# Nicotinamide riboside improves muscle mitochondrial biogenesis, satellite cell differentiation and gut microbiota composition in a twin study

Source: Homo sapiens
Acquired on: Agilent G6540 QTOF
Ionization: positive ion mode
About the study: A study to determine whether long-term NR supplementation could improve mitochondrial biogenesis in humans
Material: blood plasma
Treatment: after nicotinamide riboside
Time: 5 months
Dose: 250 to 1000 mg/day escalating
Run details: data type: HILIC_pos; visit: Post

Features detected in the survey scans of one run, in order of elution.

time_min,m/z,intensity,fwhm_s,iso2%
3.77,425.366,8.5e2,20,-
3.77,707.491,7.6e2,29,-
3.77,109.076,6.3e2,44,-
3.77,210.161,6.0e2,23,-
3.77,272.234,5.8e2,22,-
3.78,132.102,2.3e3,7,-
3.78,320.716,6.0e2,12,-
3.78,227.210,3.9e2,6,-
3.79,147.048,2.1e3,6,-
3.79,203.064,6.8e2,7,-
3.79,351.330,5.7e2,20,-
3.79,309.295,4.1e2,8,-
3.80,424.363,2.3e3,47,-
3.80,540.447,1.6e3,32,-
3.80,364.341,1.5e3,40,-
3.80,226.160,1.4e3,42,-
3.80,136.051,5.1e2,3,-
3.80,688.522,4.8e2,11,-
3.80,381.344,4.2e2,6,-
3.81,377.326,1.2e3,49,-
3.81,322.286,8.2e2,13,-
3.81,628.498,6.8e2,43,-
3.81,352.326,4.4e2,4,-
3.81,170.128,4.0e2,18,-
3.82,468.390,2.2e3,70,-
3.82,312.326,1.1e3,22,-
3.82,363.312,6.3e2,21,-
3.82,585.474,5.3e2,18,-
3.83,308.295,1.5e3,46,-
3.83,243.291,6.3e2,7,-
3.83,422.305,4.7e2,12,-
3.83,244.786,4.6e2,6,-
3.83,629.500,4.6e2,9,-
3.84,336.317,1.2e3,9,-
3.84,96.921,9.3e2,3,-
3.84,453.398,8.8e2,45,-
3.85,702.537,6.9e2,27,-
3.85,182.058,5.9e2,6,-
3.85,139.050,5.1e2,19,-
3.85,708.497,4.8e2,13,-
3.85,290.284,4.6e2,9,-
3.85,372.274,3.9e2,10,-
3.86,227.171,9.7e2,10,-
3.86,285.297,6.2e2,10,-
3.86,396.358,4.9e2,2,-
3.86,126.110,3.8e2,9,-
3.87,288.290,2.1e3,38,-
3.87,614.483,1.6e3,43,-
3.87,136.112,1.1e3,15,-
3.87,644.493,6.4e2,24,-
3.87,229.199,5.5e2,24,-
3.87,199.182,4.8e2,7,-
3.88,464.191,7.9e2,4,-
3.88,381.340,6.2e2,42,-
3.88,202.156,3.8e2,5,-
3.89,124.087,2.1e3,54,-
3.89,469.392,8.3e2,28,-
3.89,347.314,4.4e2,21,-
3.89,251.153,4.4e2,21,-
3.90,395.356,1.2e3,71,-
3.90,276.198,9.5e2,9,-
3.91,512.415,2.2e3,60,-
3.91,122.081,8.9e2,4,-
3.91,59.060,3.9e2,11,-
3.92,333.301,6.6e2,27,-
3.92,157.170,5.7e2,24,-
3.92,358.093,5.4e2,12,-
3.92,281.088,5.2e2,7,-
3.92,344.227,4.5e2,12,-
3.92,256.173,4.1e2,4,-
3.92,319.284,4.1e2,6,-
3.93,350.326,2.2e3,49,-
3.93,571.461,1.0e3,43,-
3.93,428.337,7.8e2,31,-
3.93,98.919,5.1e2,15,-
3.93,701.405,5.0e2,14,-
3.93,133.077,4.8e2,13,-
3.93,131.162,4.5e2,3,-
3.94,228.196,2.4e3,23,-
3.94,392.288,6.7e2,5,-
3.94,285.299,6.3e2,13,-
3.94,111.091,5.4e2,34,-
3.94,243.208,5.2e2,5,-
3.95,289.291,6.2e2,18,-
3.95,484.402,4.2e2,11,-
3.95,200.129,4.1e2,8,-
3.95,123.056,4.1e2,4,-
3.96,498.398,5.4e2,10,-
3.96,309.296,5.3e2,5,-
3.96,672.525,5.0e2,37,-
3.96,422.347,4.2e2,4,-
3.97,452.394,2.2e3,65,-
3.97,663.454,2.0e3,32,-
3.97,122.063,1.6e3,4,-
3.97,584.473,1.1e3,46,-
3.97,300.204,6.5e2,12,-
3.97,179.090,6.5e2,6,-
3.97,141.066,6.4e2,8,-
3.97,229.195,4.3e2,6,-
3.97,208.133,3.8e2,4,-
3.97,181.169,3.8e2,2,-
3.98,139.123,1.7e3,37,-
3.98,557.445,5.4e2,52,-
3.98,409.375,5.1e2,4,-
3.98,234.223,4.8e2,12,-
3.98,319.284,4.2e2,4,-
3.99,377.323,9.0e2,9,-
3.99,385.349,5.0e2,9,-
3.99,156.113,4.9e2,4,-
4.00,440.383,5.9e2,7,-
4.00,239.152,5.6e2,5,-
4.00,257.223,5.1e2,10,-
4.00,601.471,4.4e2,10,-
4.01,556.442,1.5e3,57,-
4.01,227.175,1.3e3,12,-
4.01,195.185,7.1e2,7,-
4.01,80.948,5.4e2,6,-
4.02,212.145,9.6e2,7,-
4.02,497.423,7.1e2,32,-
4.02,237.233,6.5e2,21,-
4.02,262.252,6.4e2,18,-
4.02,181.134,6.1e2,10,-
4.02,289.294,4.8e2,3,-
4.02,131.163,4.2e2,9,-
4.03,527.435,1.2e3,58,-
4.03,256.174,5.0e2,19,-
4.05,408.368,2.1e3,70,-
4.05,425.368,8.1e2,13,-
4.05,213.196,7.4e2,9,-
4.05,304.178,6.3e2,4,-
4.05,208.168,4.1e2,4,-
4.06,257.147,9.6e2,2,-
4.06,266.223,7.2e2,32,-
4.07,242.222,8.9e2,13,-
4.07,239.149,7.8e2,15,-
4.07,301.247,6.0e2,5,-
4.07,158.040,5.9e2,6,-
4.07,273.121,5.5e2,3,-
4.08,378.324,7.5e2,14,-
4.08,322.283,6.5e2,8,-
4.08,280.239,4.9e2,19,-
4.08,208.134,4.7e2,6,-
4.10,234.222,5.0e2,19,-
4.10,440.378,4.7e2,6,-
4.13,212.144,9.9e2,12,-
4.13,311.314,8.9e2,40,-
4.13,181.169,4.5e2,11,-
4.13,243.209,4.2e2,7,-
4.14,243.288,1.1e3,13,-
4.14,223.216,5.0e2,27,-
4.15,152.070,9.1e2,4,-
4.15,409.371,6.7e2,43,-
4.15,708.501,4.8e2,8,-
4.15,199.180,4.5e2,13,-
4.16,585.476,5.8e2,10,-
4.16,538.539,4.8e2,33,-
4.16,196.144,4.4e2,4,-
4.16,224.128,4.4e2,8,-
4.17,146.092,6.6e2,4,-
4.17,300.202,5.0e2,20,-
4.17,290.286,4.5e2,19,-
4.18,192.139,2.1e3,43,-
4.18,382.379,6.7e2,11,-
4.18,171.149,6.5e2,14,-
4.18,372.271,4.5e2,6,-
4.19,175.071,2.1e3,6,-
4.19,369.152,9.1e2,4,-
4.19,316.320,6.4e2,14,-
4.20,724.505,5.9e2,4,-
4.20,208.134,5.8e2,7,-
4.20,272.233,4.8e2,7,-
4.20,289.293,4.5e2,19,-
4.20,224.175,3.9e2,7,-
4.21,84.080,1.7e3,4,-
4.21,679.511,9.7e2,12,-
4.21,285.298,7.1e2,26,-
4.21,133.083,4.3e2,6,-
4.21,62.059,4.2e2,4,-
4.22,193.142,8.7e2,27,-
4.22,174.123,8.2e2,7,-
4.22,440.386,5.1e2,9,-
4.22,153.101,4.1e2,12,-
4.23,496.340,6.8e2,12,-
4.23,251.185,5.7e2,23,-
4.23,343.295,4.4e2,11,-
4.24,246.109,2.4e3,3,-
4.24,149.060,2.1e3,4,-
4.24,103.054,9.7e2,5,-
4.24,226.025,6.7e2,4,-
4.24,330.097,4.3e2,5,-
4.24,402.098,4.3e2,10,-
4.25,258.109,1.5e3,3,-
4.25,210.050,1.2e3,4,-
4.25,828.530,9.4e2,4,-
4.25,114.065,8.2e2,20,-
4.25,126.066,5.5e2,4,-
4.25,196.023,4.3e2,9,-
4.25,422.349,3.9e2,8,-
4.26,114.056,1.6e3,10,-
4.26,497.424,6.8e2,15,-
4.26,243.136,5.8e2,15,-
4.26,195.186,4.5e2,9,-
4.26,432.178,4.4e2,4,-
4.26,266.104,3.9e2,9,-
4.26,406.199,3.8e2,5,-
4.27,224.132,5.8e2,7,-
4.27,187.145,5.0e2,3,-
4.27,237.171,4.9e2,6,-
4.27,358.089,4.8e2,6,-
4.27,644.500,4.0e2,5,-
4.28,312.155,8.2e2,12,-
4.28,155.118,5.1e2,7,-
4.28,139.049,4.9e2,5,-
4.28,222.109,4.3e2,7,-
4.28,242.225,3.8e2,4,-
4.29,702.538,5.4e2,8,-
4.29,312.232,4.6e2,5,-
4.29,149.023,4.3e2,13,-
4.29,153.138,4.2e2,11,-
4.29,454.379,4.0e2,11,-
4.29,354.337,3.8e2,6,-
4.30,129.102,1.1e3,16,-
4.30,143.118,9.2e2,10,-
4.30,428.340,7.2e2,5,-
4.30,262.252,4.7e2,6,-
4.30,145.075,3.9e2,6,-
4.31,337.143,1.9e3,9,-
4.31,537.535,1.2e3,4,-
4.31,794.548,7.7e2,6,-
4.31,227.154,7.7e2,9,-
4.31,172.100,7.5e2,6,-
4.31,495.236,6.0e2,4,-
4.31,424.200,5.7e2,6,-
4.31,114.091,5.6e2,10,-
4.31,469.435,5.5e2,7,-
4.31,202.180,4.0e2,19,-
4.32,384.348,1.2e3,17,-
4.32,229.199,5.7e2,12,-
4.32,145.985,5.1e2,13,-
4.33,394.163,1.2e3,4,-
4.33,158.067,1.1e3,5,-
4.33,210.160,7.7e2,18,-
4.33,497.424,6.5e2,20,-
4.33,435.178,4.9e2,6,-
4.33,364.143,4.5e2,11,-
4.34,402.096,6.2e2,7,-
4.34,133.083,5.6e2,4,-
4.34,795.550,5.0e2,6,-
4.34,319.071,4.8e2,3,-
4.34,283.177,3.8e2,6,-
4.35,130.065,2.1e3,4,-
4.35,142.066,2.0e3,4,-
4.35,227.079,1.5e3,3,-
4.35,249.135,1.2e3,4,-
4.35,375.099,1.2e3,7,-
4.35,432.120,1.1e3,5,-
4.35,196.023,1.1e3,4,-
4.35,218.094,9.6e2,3,-
4.35,475.132,8.1e2,5,-
4.35,157.077,6.4e2,4,-
4.35,666.188,6.2e2,2,-
4.35,211.143,5.0e2,6,-
4.36,249.061,2.4e3,3,-
4.36,175.108,2.1e3,33,-
4.36,170.061,1.4e3,4,-
4.36,117.057,1.4e3,4,-
4.36,115.054,1.3e3,4,-
4.36,265.035,1.1e3,5,-
4.36,688.167,9.5e2,3,-
4.36,702.166,8.9e2,2,-
4.36,157.133,7.5e2,20,-
4.36,541.234,6.5e2,3,-
4.36,253.056,5.5e2,3,-
4.36,598.256,5.2e2,3,-
4.36,473.133,5.2e2,4,-
4.36,568.233,4.9e2,3,-
4.36,708.495,4.5e2,2,-
4.36,758.567,3.8e2,9,-
4.37,176.129,1.9e3,4,-
4.37,385.127,1.2e3,3,-
4.37,212.146,9.6e2,7,-
4.37,446.134,6.7e2,5,-
4.37,867.543,6.5e2,3,-
4.37,163.087,5.2e2,2,-
4.37,520.056,4.9e2,4,-
4.37,282.278,4.8e2,9,-
4.37,378.325,4.6e2,15,-
4.37,672.525,4.4e2,10,-
4.37,491.105,4.1e2,2,-
4.37,280.238,4.0e2,12,-
4.38,115.086,2.0e3,4,-
4.38,369.153,1.2e3,4,-
4.38,136.076,1.0e3,4,-
4.38,551.259,7.1e2,2,-
4.38,70.065,5.3e2,3,-
4.38,243.207,5.0e2,8,-
4.39,359.124,1.0e3,10,-
4.39,142.097,7.0e2,19,-
4.39,223.154,6.9e2,18,-
4.39,208.133,6.4e2,7,-
4.39,229.195,5.8e2,5,-
4.39,203.063,5.6e2,19,-
4.39,372.274,3.8e2,7,-
4.40,222.112,9.7e2,6,-
4.40,168.123,8.5e2,18,-
4.40,242.222,7.3e2,5,-
4.40,158.153,7.2e2,18,-
4.40,428.381,6.9e2,7,-
4.41,615.486,5.7e2,37,-
4.41,266.220,5.0e2,10,-
4.41,381.341,4.8e2,4,-
4.42,276.196,9.7e2,12,-
4.42,59.060,9.7e2,7,-
4.42,336.315,8.7e2,8,-
4.42,266.224,5.9e2,4,-
4.42,90.935,4.6e2,14,-
4.43,188.140,8.2e2,2,-
4.43,363.305,4.4e2,7,-
4.44,454.151,8.9e2,2,-
4.44,212.143,8.9e2,13,-
4.44,513.421,5.1e2,18,-
4.44,319.283,4.6e2,18,-
4.44,96.922,4.2e2,9,-
4.44,181.170,4.0e2,20,-
4.44,358.091,3.9e2,7,-
4.45,428.387,6.1e2,6,-
4.45,565.563,6.0e2,11,-
4.45,363.310,5.3e2,32,-
4.45,585.476,4.1e2,16,-
4.45,212.174,3.8e2,5,-
4.46,707.495,6.4e2,10,-
4.46,325.201,5.0e2,10,-
4.46,196.145,4.3e2,3,-
4.47,392.287,6.8e2,9,-
4.47,262.253,4.6e2,6,-
4.47,166.123,4.0e2,7,-
4.47,688.523,3.9e2,7,-
4.48,227.173,9.0e2,16,-
4.48,584.471,6.4e2,18,-
4.48,256.175,5.5e2,14,-
4.48,82.028,4.0e2,9,-
4.48,155.118,3.8e2,4,-
4.49,263.140,1.7e3,2,-
4.49,382.379,8.2e2,9,-
4.49,282.280,5.1e2,33,-
4.50,102.091,7.2e2,3,-
4.50,351.329,5.7e2,9,-
4.50,89.060,5.3e2,12,-
4.50,565.566,4.8e2,15,-
4.51,381.341,4.4e2,10,-
4.52,103.955,2.2e3,34,-
4.52,346.223,6.0e2,4,-
4.52,336.321,5.9e2,7,-
4.53,160.037,1.3e3,3,-
4.53,428.337,6.7e2,7,-
4.53,422.346,4.0e2,6,-
4.54,158.067,1.9e3,12,-
4.54,176.011,8.1e2,2,-
4.54,408.180,6.7e2,8,-
4.54,794.553,6.3e2,5,-
4.54,469.438,4.3e2,4,-
4.54,257.223,4.3e2,15,-
4.54,69.070,3.8e2,2,-
4.55,644.401,1.3e3,3,-
4.55,394.165,7.0e2,10,-
4.55,375.097,5.1e2,7,-
4.55,538.536,4.6e2,7,-
4.55,237.172,4.5e2,7,-
4.55,289.293,4.5e2,9,-
4.55,174.124,4.5e2,7,-
4.56,391.284,1.3e3,36,-
4.56,239.149,8.3e2,27,-
4.56,208.133,5.1e2,7,-
4.56,251.152,4.9e2,8,-
4.56,181.133,4.3e2,8,-
4.56,440.383,4.1e2,10,-
4.56,309.297,3.9e2,30,-
4.57,333.300,5.9e2,10,-
4.57,199.128,5.3e2,5,-
4.57,251.182,5.1e2,4,-
4.58,244.191,9.3e2,10,-
4.58,272.232,7.1e2,4,-
4.58,644.494,6.6e2,24,-
4.59,377.327,9.0e2,9,-
4.59,336.316,8.3e2,6,-
4.59,234.222,4.1e2,5,-
4.59,398.373,3.8e2,6,-
4.60,241.154,7.6e2,6,-
4.60,237.233,7.3e2,4,-
4.60,237.169,6.3e2,16,-
4.60,170.129,4.6e2,11,-
4.61,382.378,8.6e2,8,-
4.61,156.113,6.9e2,23,-
4.61,109.076,6.2e2,9,-
4.61,114.065,5.4e2,5,-
4.61,251.185,4.6e2,16,-
4.61,557.443,4.1e2,11,-
4.62,130.050,1.0e3,3,-
4.62,358.093,6.5e2,4,-
4.63,224.128,1.3e3,24,-
